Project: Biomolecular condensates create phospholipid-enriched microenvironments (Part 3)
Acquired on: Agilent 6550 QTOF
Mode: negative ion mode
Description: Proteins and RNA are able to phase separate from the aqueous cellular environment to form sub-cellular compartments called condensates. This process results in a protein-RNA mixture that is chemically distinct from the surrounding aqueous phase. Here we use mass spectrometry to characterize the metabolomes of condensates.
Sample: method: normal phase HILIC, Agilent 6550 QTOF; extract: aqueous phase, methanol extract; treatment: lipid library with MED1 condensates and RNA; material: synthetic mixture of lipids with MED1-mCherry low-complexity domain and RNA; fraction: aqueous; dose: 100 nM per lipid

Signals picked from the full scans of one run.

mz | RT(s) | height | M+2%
325.169 | 1143 | 1.9e4 | -
227.092 | 1143 | 1.5e4 | -
226.990 | 1143 | 1.3e4 | -
396.870 | 1143 | 1.0e4 | -
418.031 | 1143 | 9.0e3 | -
259.921 | 1143 | 9.0e3 | -
127.076 | 1144 | 3.5e4 | -
320.118 | 1144 | 3.3e4 | -
307.191 | 1144 | 2.8e4 | -
311.176 | 1144 | 1.8e4 | -
304.115 | 1144 | 1.5e4 | -
271.940 | 1144 | 9.3e3 | -
95.980 | 1145 | 1.5e4 | -
290.949 | 1145 | 1.1e4 | -
389.164 | 1145 | 9.7e3 | -
419.174 | 1146 | 2.0e4 | -
220.991 | 1146 | 1.4e4 | -
247.170 | 1146 | 1.2e4 | -
156.029 | 1150 | 1.5e4 | -
307.154 | 1151 | 1.7e4 | -
346.000 | 1151 | 1.6e4 | -
314.068 | 1153 | 3.7e4 | -
261.073 | 1159 | 2.3e4 | -
145.540 | 1164 | 3.9e4 | -
307.191 | 1180 | 2.4e4 | -
289.270 | 1202 | 4.0e4 | -
288.950 | 1203 | 2.9e4 | -
289.271 | 1215 | 4.1e4 | -
251.129 | 1216 | 2.4e4 | -
473.034 | 1219 | 2.3e4 | -
351.050 | 1222 | 3.9e4 | -
369.060 | 1225 | 3.1e4 | -
76.970 | 1234 | 2.3e4 | -
234.158 | 1234 | 2.3e4 | -
289.268 | 1235 | 4.1e4 | -
473.034 | 1235 | 2.5e4 | -
251.129 | 1235 | 2.4e4 | -
232.979 | 1246 | 2.5e4 | -
405.158 | 1246 | 2.3e4 | -
76.970 | 1256 | 2.3e4 | -
356.006 | 1260 | 2.6e4 | -
174.956 | 1261 | 2.3e4 | -
405.159 | 1267 | 2.2e4 | -
289.270 | 1286 | 3.3e4 | -
239.129 | 1288 | 2.3e4 | -
76.970 | 1291 | 2.0e4 | -
289.270 | 1301 | 2.9e4 | -
294.179 | 1307 | 1.9e4 | -
345.999 | 1315 | 3.9e4 | -
288.950 | 1315 | 1.8e4 | -
289.272 | 1322 | 2.5e4 | -
76.970 | 1323 | 2.0e4 | -
289.265 | 1332 | 2.3e4 | -
288.951 | 1345 | 1.5e4 | -
168.965 | 1349 | 1.8e4 | -
289.951 | 1353 | 1.3e4 | -
294.890 | 1358 | 1.9e4 | -
188.972 | 1364 | 1.5e4 | -
247.940 | 1366 | 2.1e4 | -
396.866 | 1367 | 3.3e4 | -
304.927 | 1367 | 1.2e4 | -
236.142 | 1367 | 1.1e4 | -
648.822 | 1369 | 2.1e4 | -
277.932 | 1369 | 1.4e4 | -
363.933 | 1371 | 2.3e4 | -
453.892 | 1371 | 2.0e4 | -
361.898 | 1371 | 1.8e4 | -
286.954 | 1372 | 4.1e4 | -
174.956 | 1372 | 2.4e4 | -
271.940 | 1373 | 4.0e4 | -
278.929 | 1373 | 1.5e4 | -
253.144 | 1373 | 1.4e4 | -
667.831 | 1373 | 1.3e4 | -
453.998 | 1374 | 3.3e4 | -
353.910 | 1374 | 1.5e4 | -
346.935 | 1374 | 1.4e4 | -
558.862 | 1374 | 1.3e4 | -
273.937 | 1375 | 3.4e4 | -
543.851 | 1375 | 3.2e4 | -
562.857 | 1376 | 4.0e4 | -
586.859 | 1376 | 2.8e4 | -
666.832 | 1376 | 2.6e4 | -
293.891 | 1376 | 2.4e4 | -
693.828 | 1376 | 2.1e4 | -
500.887 | 1376 | 1.6e4 | -
68.996 | 1376 | 1.3e4 | -
454.888 | 1377 | 4.0e4 | -
274.934 | 1377 | 2.7e4 | -
248.938 | 1377 | 1.8e4 | -
260.956 | 1378 | 2.6e4 | -
545.847 | 1378 | 2.1e4 | -
378.913 | 1379 | 2.8e4 | -
665.834 | 1379 | 2.3e4 | -
499.894 | 1379 | 2.3e4 | -
647.825 | 1379 | 1.8e4 | -
285.959 | 1379 | 1.4e4 | -
589.853 | 1380 | 4.0e4 | -
275.935 | 1380 | 1.8e4 | -
487.878 | 1380 | 1.8e4 | -
482.886 | 1381 | 3.8e4 | -
362.895 | 1381 | 3.7e4 | -
285.988 | 1381 | 2.8e4 | -
590.852 | 1381 | 2.7e4 | -
424.912 | 1381 | 2.4e4 | -
381.977 | 1382 | 1.9e4 | -
408.937 | 1383 | 3.9e4 | -
234.923 | 1383 | 3.5e4 | -
376.909 | 1383 | 1.5e4 | -
602.869 | 1384 | 2.4e4 | -
341.002 | 1384 | 1.7e4 | -
136.991 | 1384 | 1.6e4 | -
396.919 | 1386 | 3.3e4 | -
692.828 | 1387 | 3.8e4 | -
290.948 | 1387 | 3.6e4 | -
301.932 | 1387 | 3.4e4 | -
330.919 | 1387 | 2.4e4 | -
406.902 | 1387 | 2.0e4 | -
497.898 | 1388 | 3.7e4 | -
315.948 | 1388 | 2.7e4 | -
561.860 | 1388 | 2.7e4 | -
407.940 | 1388 | 2.0e4 | -
486.053 | 1388 | 2.0e4 | -
187.974 | 1388 | 1.9e4 | -
690.833 | 1388 | 1.8e4 | -
275.165 | 1389 | 1.7e4 | -
311.902 | 1389 | 1.7e4 | -
796.802 | 1389 | 1.6e4 | -
330.959 | 1389 | 1.6e4 | -
378.943 | 1389 | 1.6e4 | -
423.916 | 1389 | 1.6e4 | -
691.830 | 1390 | 3.3e4 | -
601.871 | 1390 | 2.0e4 | -
795.804 | 1390 | 1.8e4 | -
366.928 | 1390 | 1.7e4 | -
212.971 | 1391 | 3.6e4 | -
419.174 | 1391 | 1.7e4 | -
198.955 | 1393 | 3.3e4 | -
303.929 | 1394 | 2.0e4 | -
488.052 | 1395 | 1.9e4 | -
320.118 | 1396 | 2.9e4 | -
303.187 | 1396 | 2.5e4 | -
121.031 | 1396 | 1.9e4 | -
313.054 | 1399 | 2.1e4 | -
308.107 | 1413 | 4.1e4 | -
303.194 | 1422 | 2.7e4 | -
612.208 | 1424 | 2.5e4 | -
261.109 | 1425 | 2.8e4 | -
76.970 | 1438 | 1.7e4 | -
145.039 | 1443 | 2.4e4 | -
274.076 | 1443 | 1.5e4 | -
174.041 | 1448 | 1.5e4 | -
262.068 | 1452 | 2.4e4 | -
137.992 | 1453 | 1.9e4 | -
226.988 | 1455 | 1.6e4 | -
61.018 | 1455 | 1.4e4 | -
265.144 | 1456 | 1.3e4 | -
387.024 | 1461 | 1.5e4 | -
289.260 | 1467 | 1.7e4 | -
116.928 | 1467 | 1.4e4 | -
247.094 | 1479 | 3.6e4 | -
373.009 | 1480 | 1.5e4 | -
167.019 | 1480 | 1.4e4 | -
289.257 | 1495 | 1.5e4 | -
123.012 | 1505 | 1.4e4 | -
226.990 | 1506 | 1.3e4 | -
152.007 | 1510 | 2.1e4 | -
167.019 | 1514 | 1.5e4 | -
349.063 | 1519 | 1.9e4 | -
163.988 | 1523 | 1.8e4 | -
335.047 | 1524 | 2.7e4 | -
300.985 | 1524 | 9.4e3 | -
61.017 | 1525 | 1.4e4 | -
178.004 | 1526 | 1.5e4 | -
357.028 | 1526 | 1.3e4 | -
142.020 | 1527 | 2.7e4 | -
156.997 | 1527 | 9.6e3 | -
182.965 | 1532 | 6.4e3 | -
164.985 | 1533 | 3.6e4 | -
663.134 | 1533 | 8.8e3 | -
145.050 | 1533 | 6.9e3 | -
299.989 | 1533 | 5.5e3 | -
179.000 | 1533 | 3.3e4 | -
405.024 | 1533 | 3.1e4 | -
193.017 | 1533 | 1.3e4 | -
225.004 | 1533 | 8.4e3 | -
649.119 | 1534 | 6.0e3 | -
641.152 | 1535 | 1.1e4 | -
174.039 | 1535 | 9.0e3 | -
209.992 | 1535 | 7.7e3 | -
261.108 | 1535 | 6.0e3 | -
311.969 | 1535 | 4.8e3 | -
367.176 | 1536 | 6.1e3 | -
417.072 | 1536 | 5.8e3 | -
270.002 | 1536 | 4.3e3 | -
207.995 | 1537 | 1.7e4 | -
627.137 | 1537 | 9.4e3 | -
253.999 | 1537 | 6.9e3 | -
102.064 | 1537 | 4.0e3 | -
297.006 | 1538 | 2.2e4 | -
449.166 | 1538 | 6.6e3 | -
295.012 | 1539 | 1.5e4 | -
343.006 | 1539 | 4.7e3 | -
314.008 | 1539 | 4.3e3 | -
337.018 | 1539 | 4.2e3 | -
208.992 | 1540 | 2.5e4 | -
296.009 | 1540 | 2.4e4 | -
354.031 | 1540 | 1.5e4 | -
210.989 | 1540 | 8.3e3 | -
277.999 | 1540 | 5.5e3 | -
222.011 | 1541 | 1.6e4 | -
353.032 | 1541 | 1.1e4 | -
213.036 | 1541 | 7.1e3 | -
312.021 | 1541 | 6.7e3 | -
143.021 | 1541 | 6.2e3 | -
227.164 | 1541 | 5.2e3 | -
278.996 | 1541 | 4.9e3 | -
252.003 | 1542 | 2.3e4 | -
268.013 | 1542 | 8.3e3 | -
254.995 | 1542 | 7.6e3 | -
269.007 | 1542 | 7.3e3 | -
463.181 | 1542 | 5.2e3 | -
294.015 | 1542 | 4.8e3 | -
310.024 | 1543 | 4.1e4 | -
267.014 | 1543 | 3.7e4 | -
266.017 | 1543 | 3.4e4 | -
309.027 | 1543 | 1.9e4 | -
251.007 | 1543 | 9.0e3 | -
224.008 | 1543 | 8.4e3 | -
281.158 | 1543 | 7.2e3 | -
308.034 | 1543 | 6.4e3 | -
143.034 | 1543 | 6.1e3 | -
280.042 | 1543 | 4.8e3 | -
321.007 | 1543 | 3.3e3 | -
971.199 | 1543 | 3.1e3 | -
223.010 | 1544 | 2.1e4 | -
355.027 | 1544 | 1.2e4 | -
206.999 | 1544 | 6.7e3 | -
293.014 | 1544 | 5.8e3 | -
281.036 | 1544 | 5.6e3 | -
204.943 | 1544 | 5.0e3 | -
352.032 | 1544 | 4.0e3 | -
633.186 | 1544 | 3.9e3 | -
127.002 | 1545 | 7.3e3 | -
279.040 | 1545 | 5.0e3 | -
243.990 | 1545 | 3.6e3 | -
233.043 | 1546 | 2.7e4 | -
191.034 | 1546 | 1.4e4 | -
679.108 | 1546 | 7.7e3 | -
308.039 | 1546 | 6.2e3 | -
209.026 | 1546 | 4.2e3 | -
282.011 | 1546 | 3.2e3 | -
295.181 | 1547 | 6.1e3 | -
356.171 | 1547 | 6.0e3 | -
665.094 | 1547 | 5.5e3 | -
671.141 | 1547 | 4.6e3 | -
269.211 | 1547 | 3.3e3 | -
225.184 | 1547 | 3.2e3 | -
215.042 | 1548 | 9.5e3 | -
207.046 | 1548 | 5.2e3 | -
658.128 | 1548 | 3.9e3 | -
177.055 | 1549 | 4.7e3 | -
205.050 | 1549 | 4.0e3 | -
987.174 | 1549 | 4.0e3 | -
703.049 | 1549 | 3.3e3 | -
159.028 | 1549 | 2.8e3 | -
163.040 | 1550 | 1.4e4 | -
695.082 | 1550 | 8.5e3 | -
277.048 | 1550 | 8.3e3 | -
278.036 | 1550 | 6.8e3 | -
107.018 | 1550 | 5.5e3 | -
440.993 | 1550 | 4.8e3 | -
161.047 | 1550 | 4.7e3 | -
247.035 | 1550 | 4.5e3 | -
717.064 | 1550 | 4.5e3 | -
183.102 | 1550 | 4.0e3 | -
755.021 | 1550 | 3.9e3 | -
350.053 | 1550 | 3.5e3 | -
103.024 | 1551 | 2.0e4 | -
164.041 | 1551 | 1.5e4 | -
388.979 | 1551 | 7.9e3 | -
127.041 | 1551 | 5.2e3 | -
337.014 | 1551 | 3.5e3 | -
282.106 | 1552 | 6.2e3 | -
485.200 | 1552 | 5.2e3 | -
443.189 | 1552 | 4.0e3 | -
42.002 | 1553 | 1.8e4 | -
265.180 | 1553 | 1.6e4 | -
281.154 | 1553 | 1.3e4 | -
436.980 | 1553 | 1.0e4 | 46
395.243 | 1553 | 1.0e4 | -
235.133 | 1553 | 1.0e4 | -
168.030 | 1553 | 9.2e3 | -
198.040 | 1553 | 8.2e3 | -
351.180 | 1553 | 8.0e3 | -
266.149 | 1553 | 7.7e3 | -
299.150 | 1553 | 7.1e3 | -
226.146 | 1553 | 6.7e3 | -
202.038 | 1553 | 6.5e3 | -
183.003 | 1553 | 6.1e3 | -
138.020 | 1553 | 6.0e3 | -
353.195 | 1553 | 5.5e3 | -
136.016 | 1553 | 5.4e3 | -
214.049 | 1553 | 4.6e3 | -
341.161 | 1553 | 4.5e3 | -
221.081 | 1553 | 3.9e3 | -
366.996 | 1554 | 3.4e4 | -
381.011 | 1554 | 2.3e4 | -
418.031 | 1554 | 2.0e4 | -
325.166 | 1554 | 1.8e4 | -
252.133 | 1554 | 1.7e4 | -
237.147 | 1554 | 1.7e4 | -
369.192 | 1554 | 1.7e4 | -
194.090 | 1554 | 1.6e4 | -
235.096 | 1554 | 1.5e4 | -
179.071 | 1554 | 1.5e4 | -
339.181 | 1554 | 1.5e4 | -
655.420 | 1554 | 1.3e4 | -
167.071 | 1554 | 1.3e4 | -
407.160 | 1554 | 1.2e4 | -
155.071 | 1554 | 1.1e4 | -
229.012 | 1554 | 1.1e4 | -
367.176 | 1554 | 1.1e4 | -
297.170 | 1554 | 1.1e4 | -
228.134 | 1554 | 1.0e4 | -
196.026 | 1554 | 9.5e3 | -
213.113 | 1554 | 9.0e3 | -
209.082 | 1554 | 8.6e3 | -
267.087 | 1554 | 8.4e3 | -
249.114 | 1554 | 8.4e3 | -
325.197 | 1554 | 8.3e3 | -
236.104 | 1554 | 8.0e3 | -
254.147 | 1554 | 7.9e3 | -
327.180 | 1554 | 7.8e3 | -
270.142 | 1554 | 7.6e3 | -
283.119 | 1554 | 7.5e3 | -
285.170 | 1554 | 7.5e3 | -
267.122 | 1554 | 7.5e3 | -
166.062 | 1554 | 7.4e3 | -
313.165 | 1554 | 6.8e3 | -
266.111 | 1554 | 6.7e3 | -
225.079 | 1554 | 6.6e3 | -
341.196 | 1554 | 6.3e3 | -
397.186 | 1554 | 5.8e3 | -
463.014 | 1554 | 5.0e3 | -
220.103 | 1554 | 4.8e3 | -
257.103 | 1554 | 4.6e3 | -
308.158 | 1554 | 4.5e3 | -
128.998 | 1554 | 4.1e3 | -
177.092 | 1554 | 3.8e3 | -
172.987 | 1554 | 3.7e3 | -
399.200 | 1555 | 1.9e4 | -
673.100 | 1555 | 1.6e4 | -
117.056 | 1555 | 1.6e4 | -
416.198 | 1555 | 1.4e4 | -
383.206 | 1555 | 1.2e4 | -
115.040 | 1555 | 1.1e4 | -
227.093 | 1555 | 1.1e4 | -
711.057 | 1555 | 1.1e4 | -
345.151 | 1555 | 9.4e3 | -
398.202 | 1555 | 9.3e3 | -
231.139 | 1555 | 9.1e3 | -
345.054 | 1555 | 9.0e3 | -
697.043 | 1555 | 8.4e3 | -
211.098 | 1555 | 8.3e3 | -
428.214 | 1555 | 7.6e3 | -
101.024 | 1555 | 6.7e3 | -
213.076 | 1555 | 5.6e3 | -
137.025 | 1555 | 5.1e3 | -
635.144 | 1556 | 2.8e4 | -
351.021 | 1556 | 1.9e4 | -
659.085 | 1556 | 1.8e4 | -
429.211 | 1556 | 1.7e4 | -
132.036 | 1556 | 1.2e4 | -
649.159 | 1556 | 9.3e3 | -
413.203 | 1556 | 6.3e3 | -
179.013 | 1557 | 8.6e3 | -
657.126 | 1558 | 1.9e4 | -
339.017 | 1558 | 9.0e3 | -
201.026 | 1558 | 8.0e3 | -
973.157 | 1558 | 7.8e3 | -
643.111 | 1559 | 2.3e4 | -
303.054 | 1559 | 1.6e4 | -
280.043 | 1559 | 8.2e3 | -
333.037 | 1559 | 8.2e3 | -
464.115 | 1559 | 7.9e3 | -
320.057 | 1559 | 6.3e3 | -
192.032 | 1560 | 2.9e4 | -
350.052 | 1560 | 1.6e4 | -
207.008 | 1560 | 9.3e3 | -
971.198 | 1560 | 9.0e3 | -
203.035 | 1560 | 9.0e3 | -
365.031 | 1560 | 7.8e3 | -
228.205 | 1560 | 5.9e3 | -
274.068 | 1560 | 5.4e3 | -
181.087 | 1561 | 1.7e4 | -
332.041 | 1561 | 1.1e4 | -
213.037 | 1561 | 6.7e3 | -
408.992 | 1561 | 6.4e3 | -
622.132 | 1562 | 1.1e4 | -
147.030 | 1562 | 9.5e3 | -
